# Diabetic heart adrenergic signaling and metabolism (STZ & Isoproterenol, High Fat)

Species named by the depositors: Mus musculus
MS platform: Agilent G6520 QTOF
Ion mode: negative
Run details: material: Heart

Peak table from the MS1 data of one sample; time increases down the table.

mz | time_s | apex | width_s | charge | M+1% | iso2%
435.287 | 1276 | 8.2e2 | 7 | - | - | -
289.910 | 1277 | 1.2e3 | 56 | - | - | -
365.892 | 1277 | 7.3e2 | 15 | - | - | -
518.847 | 1277 | 6.6e2 | 10 | - | - | -
432.264 | 1277 | 6.0e2 | 12 | - | - | -
380.899 | 1277 | 5.8e2 | 11 | - | - | -
247.049 | 1278 | 8.4e2 | 5 | - | - | -
215.914 | 1279 | 6.3e2 | 92 | - | - | -
503.272 | 1280 | 9.0e2 | 8 | - | - | -
397.866 | 1281 | 1.0e3 | 100 | - | - | -
501.262 | 1281 | 6.7e2 | 10 | - | - | -
192.911 | 1281 | 6.2e2 | 26 | - | - | -
318.883 | 1282 | 7.2e2 | 7 | - | - | -
462.275 | 1282 | 6.9e2 | 33 | - | - | -
338.898 | 1283 | 1.0e3 | 7 | - | - | -
235.923 | 1283 | 8.9e2 | 23 | - | - | -
275.108 | 1283 | 6.3e2 | 65 | - | - | -
459.301 | 1283 | 5.7e2 | 8 | - | - | -
491.272 | 1284 | 6.8e2 | 13 | - | - | -
456.829 | 1284 | 6.0e2 | 33 | - | - | -
435.280 | 1284 | 7.2e2 | 13 | - | - | -
416.270 | 1284 | 6.8e2 | 52 | - | - | -
448.273 | 1284 | 5.6e2 | 12 | - | - | -
390.257 | 1286 | 8.7e2 | 20 | - | - | -
276.934 | 1286 | 7.6e2 | 32 | - | - | -
283.261 | 1287 | 9.3e2 | 14 | - | - | -
270.908 | 1287 | 7.0e2 | 6 | - | - | -
176.045 | 1288 | 1.1e3 | 189 | - | - | -
174.061 | 1289 | 7.1e2 | 39 | - | - | -
450.313 | 1289 | 6.2e2 | 9 | - | - | -
423.279 | 1290 | 7.7e2 | 30 | - | - | -
395.867 | 1291 | 9.1e2 | 25 | - | - | -
473.281 | 1291 | 6.6e2 | 30 | - | - | -
501.271 | 1292 | 6.5e2 | 16 | - | - | -
120.038 | 1292 | 5.6e2 | 23 | - | - | -
365.890 | 1293 | 8.3e2 | 45 | - | - | -
534.810 | 1296 | 6.0e2 | 21 | - | - | -
390.254 | 1297 | 8.2e2 | 55 | - | - | -
711.945 | 1300 | 7.1e2 | 12 | - | - | -
283.265 | 1301 | 8.5e2 | 37 | - | - | -
